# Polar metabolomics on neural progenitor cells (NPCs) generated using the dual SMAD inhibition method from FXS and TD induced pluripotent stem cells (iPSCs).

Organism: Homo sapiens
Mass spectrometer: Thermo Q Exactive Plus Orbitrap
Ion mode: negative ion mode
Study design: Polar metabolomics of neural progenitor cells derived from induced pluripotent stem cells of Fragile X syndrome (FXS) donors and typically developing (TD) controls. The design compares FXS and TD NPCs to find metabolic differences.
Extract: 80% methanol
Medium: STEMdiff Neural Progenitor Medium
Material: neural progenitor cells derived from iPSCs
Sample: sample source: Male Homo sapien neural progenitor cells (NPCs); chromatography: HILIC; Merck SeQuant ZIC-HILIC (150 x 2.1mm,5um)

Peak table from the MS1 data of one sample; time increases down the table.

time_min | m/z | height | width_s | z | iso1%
6.11 | 155.045 | 3.3e5 | 40 | - | -
6.11 | 244.084 | 3.3e5 | 10 | - | -
6.11 | 252.100 | 3.2e5 | 18 | - | -
6.11 | 147.055 | 3.1e5 | 11 | - | -
6.11 | 269.116 | 2.8e5 | 18 | - | -
6.11 | 246.099 | 2.8e5 | 16 | - | -
6.11 | 215.068 | 2.7e5 | 33 | - | -
6.11 | 121.059 | 2.6e5 | 53 | - | -
6.11 | 231.100 | 2.6e5 | 17 | - | -
6.11 | 231.088 | 2.4e5 | 8 | - | -
6.11 | 268.095 | 2.4e5 | 17 | - | -
6.11 | 119.043 | 2.3e5 | 58 | - | -
6.11 | 294.111 | 2.2e5 | 11 | - | -
6.11 | 259.095 | 2.2e5 | 18 | - | -
6.11 | 119.048 | 2.1e5 | 11 | - | -
6.11 | 221.067 | 2.1e5 | 9 | - | -
6.11 | 181.051 | 2.1e5 | 9 | - | -
6.11 | 179.093 | 2.1e5 | 19 | - | -
6.11 | 222.078 | 2.1e5 | 10 | - | -
6.11 | 127.014 | 2.0e5 | 9 | - | -
6.11 | 281.116 | 2.0e5 | 23 | - | -
6.11 | 221.082 | 1.9e5 | 14 | - | -
6.11 | 176.093 | 1.9e5 | 33 | - | -
6.11 | 186.066 | 1.9e5 | 14 | - | -
6.11 | 188.046 | 1.7e5 | 31 | - | -
6.11 | 163.050 | 1.7e5 | 14 | - | -
6.11 | 192.041 | 1.6e5 | 9 | - | -
6.11 | 175.025 | 1.5e5 | 6 | - | -
6.11 | 163.069 | 1.4e5 | 7 | - | -
6.11 | 185.057 | 1.4e5 | 6 | - | -
6.11 | 276.100 | 1.4e5 | 16 | - | -
6.11 | 107.031 | 1.3e5 | 6 | - | -
6.11 | 147.075 | 1.3e5 | 13 | - | -
6.16 | 171.102 | 1.7e5 | 34 | - | -
6.16 | 127.075 | 1.3e5 | 6 | - | -
6.18 | 157.024 | 3.1e5 | 13 | - | -
6.18 | 149.071 | 1.8e5 | 9 | - | -
6.21 | 243.062 | 3.5e5 | 14 | 1 | 8
6.21 | 108.995 | 2.1e5 | 11 | - | -
6.21 | 125.054 | 1.6e5 | 20 | - | -
